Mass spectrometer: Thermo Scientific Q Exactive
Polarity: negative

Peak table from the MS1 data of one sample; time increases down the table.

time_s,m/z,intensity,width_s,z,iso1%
346,265.075,2.2e5,2,-,-
347,364.060,3.8e5,3,-,-
347,299.006,3.2e5,5,-,-
347,545.015,1.6e5,2,-,-
347,225.994,1.4e5,5,-,-
347,328.984,1.2e5,3,-,-
347,381.009,3.4e5,3,-,-
347,138.988,3.2e5,3,-,-
347,813.015,3.0e5,2,-,-
347,203.032,2.7e5,2,-,-
347,390.001,1.9e5,4,-,-
347,365.032,1.7e5,4,-,-
347,428.022,1.6e5,2,-,-
348,225.027,3.8e5,16,-,-
348,141.967,3.3e5,3,-,-
348,468.709,2.0e5,2,-,-
348,891.524,1.8e5,3,-,-
348,633.545,1.6e5,3,-,-
348,510.025,9.0e4,3,-,-
349,82.003,2.1e5,4,-,-
349,374.006,7.8e4,11,-,-
349,932.527,2.6e5,2,-,-
350,280.978,3.5e5,13,-,-
350,209.999,2.4e5,4,-,-
350,444.984,2.2e5,6,-,-
350,140.996,1.6e5,2,-,-
350,537.016,4.0e5,6,-,-
350,551.444,3.3e5,4,-,-
350,897.499,3.1e5,15,-,-
350,633.537,2.6e5,4,-,-
350,198.975,2.5e5,7,-,-
350,526.987,9.3e4,8,-,-
350,769.023,8.6e4,5,-,-
350,608.990,7.9e4,4,-,-
351,362.982,3.2e5,12,-,-
351,619.019,2.7e5,4,-,-
351,809.523,2.7e5,10,-,-
351,292.003,2.2e5,3,-,-
351,632.526,2.3e5,6,-,-
351,141.195,1.6e5,10,-,-
351,128.005,1.6e5,8,-,-
351,85.595,7.3e4,9,-,-
352,691.187,2.0e5,6,-,-
352,155.032,1.8e5,15,-,-
352,714.427,1.5e5,6,-,-
352,701.022,2.1e5,4,-,-
352,226.027,1.9e5,8,-,-
352,140.749,1.5e5,19,-,-
353,224.131,7.6e4,17,-,-
353,113.993,5.6e4,4,-,-
354,633.549,1.8e5,4,-,-
354,282.975,1.6e5,7,-,-
354,715.654,8.9e4,8,-,-
354,551.449,3.0e5,9,-,-
354,973.026,2.7e5,6,-,-
354,850.524,2.3e5,9,-,-
354,223.916,1.0e5,11,-,-
354,577.549,8.6e4,11,-,-
355,141.039,2.4e5,4,-,-
355,636.043,1.9e5,5,-,-
355,140.009,1.3e5,11,-,-
356,932.024,3.5e5,3,-,-
356,591.024,2.3e5,2,-,-
356,468.699,2.0e5,7,-,-
356,141.049,1.8e5,6,-,-
356,140.957,1.6e5,10,-,-
356,374.014,9.0e4,11,-,-
356,447.066,8.7e4,8,-,-
356,141.178,2.8e5,6,-,-
356,140.988,2.3e5,6,-,-
356,645.517,1.8e5,4,-,-
356,197.043,8.6e4,18,-,-
356,304.945,7.8e4,7,-,-
356,411.990,6.7e4,3,-,-
357,140.857,2.8e5,3,-,-
357,130.060,2.2e5,7,-,-
357,822.006,1.8e5,6,-,-
358,124.002,3.0e5,19,-,-
358,904.008,1.8e5,6,-,-
358,365.032,1.8e5,4,-,-
358,94.981,1.7e5,2,-,-
358,728.021,1.6e5,5,-,-
358,944.005,1.3e5,9,-,-
358,141.285,1.2e5,18,-,-
358,305.856,7.0e4,10,-,-
358,82.003,3.1e5,2,-,-
358,225.994,1.9e5,3,-,-
358,692.073,1.4e5,4,-,-
359,138.988,3.3e5,32,-,-
359,553.011,3.0e5,7,-,-
359,604.014,2.8e5,6,-,-
359,768.521,2.5e5,3,-,-
359,447.035,1.5e5,8,-,-
359,510.024,1.1e5,7,-,-
359,657.497,6.8e4,9,-,-
359,201.057,3.1e5,6,-,-
359,610.069,2.5e5,8,-,-
359,545.015,2.0e5,5,-,-
359,627.018,1.5e5,7,-,-
359,862.002,1.4e5,4,-,-
359,635.015,1.3e5,2,-,-
359,575.494,5.9e4,8,-,-
359,97.026,5.1e4,10,-,-
360,346.019,3.0e5,12,1,16
360,264.016,1.7e5,6,-,-
360,222.983,1.1e5,16,-,-
360,140.799,1.0e5,6,-,-
360,223.057,7.1e4,10,-,-
360,404.003,6.7e4,7,-,-
360,615.995,2.4e5,3,-,-
360,141.051,1.3e5,7,-,-
361,697.998,2.8e5,4,-,-
361,105.017,1.6e5,4,-,-
361,122.022,1.5e5,11,-,-
361,141.062,1.2e5,3,-,-
361,283.028,2.3e5,20,-,-
361,130.060,2.1e5,5,-,-
361,417.322,1.9e5,57,-,-
361,428.022,1.9e5,8,-,-
361,533.991,1.4e5,5,-,-
361,140.985,1.3e5,5,-,-
361,873.983,1.1e5,4,-,-
361,627.976,5.1e4,3,-,-
362,616.497,4.4e4,6,-,-
363,709.977,1.3e5,5,-,-
363,197.049,1.2e5,10,-,-
363,223.916,4.5e4,3,-,-
363,381.009,2.9e5,17,-,-
363,780.001,1.5e5,6,2,75
363,113.993,9.1e4,6,-,-
364,245.043,3.6e5,6,-,-
364,463.012,2.9e5,11,-,-
364,469.351,1.1e5,6,-,-
364,519.347,9.8e4,4,-,-
364,135.045,8.9e4,2,-,-
364,619.019,4.4e4,5,-,-
364,259.091,1.2e5,4,-,-
364,199.009,9.3e4,10,-,-
364,739.500,8.2e4,6,-,-
364,346.260,7.6e4,5,-,-
364,139.748,6.5e4,6,-,-
365,211.059,3.6e4,7,-,-
365,387.268,2.5e5,7,-,-
365,328.984,2.4e5,14,-,-
365,82.003,1.3e5,4,-,-
365,832.981,1.1e5,3,-,-
365,316.978,8.8e4,3,-,-
365,762.960,7.5e4,3,-,-
365,862.504,7.4e4,7,-,-
365,468.700,7.3e4,5,-,-
366,320.034,3.2e5,10,-,-
366,386.785,1.5e5,5,-,-
366,171.027,1.1e5,6,-,-
366,566.043,1.0e5,5,-,-
366,648.046,9.3e4,3,-,-
366,92.034,8.7e4,6,-,-
366,135.046,8.3e4,3,-,-
366,844.964,6.5e4,6,-,-
366,182.955,6.3e4,3,-,-
367,730.048,7.6e4,2,-,-
367,140.009,6.9e4,6,-,-
367,125.993,6.8e4,5,-,-
367,142.996,1.4e5,14,-,-
367,241.108,1.0e5,4,-,-
367,791.980,7.1e4,3,-,-
368,390.000,3.6e5,11,-,-
368,225.994,3.1e5,10,-,-
368,113.061,3.0e5,6,-,-
368,402.037,2.5e5,6,-,-
368,307.997,2.4e5,6,-,-
368,246.981,2.0e5,35,-,-
368,238.031,2.0e5,8,-,-
368,484.040,1.8e5,6,-,-
368,391.071,1.5e5,5,-,-
368,135.045,1.5e5,207,-,-
368,390.294,1.4e5,19,-,-
368,283.060,7.1e4,4,-,-
368,535.312,6.0e4,2,-,-
368,415.233,5.6e4,3,-,-
368,472.003,1.3e5,3,-,-
368,82.003,1.1e5,2,-,-
368,95.050,9.3e4,6,-,-
368,321.192,8.0e4,6,-,-
368,319.176,6.9e4,7,-,-
368,461.275,6.5e4,6,-,-
368,555.076,6.3e4,5,-,-
368,364.206,6.1e4,5,-,-
368,379.234,4.9e4,5,-,-
368,159.102,4.8e4,34,-,-
369,265.075,2.4e5,8,-,-
369,120.017,1.1e5,6,-,-
369,151.061,7.3e4,6,-,-
369,291.145,5.3e4,7,-,-
369,309.068,3.2e5,4,-,-
369,473.074,1.5e5,3,-,-
369,259.091,1.4e5,3,-,-
369,333.155,1.3e5,6,-,-
369,391.197,1.3e5,5,-,-
369,321.155,1.2e5,7,-,-
369,419.229,9.9e4,6,-,-
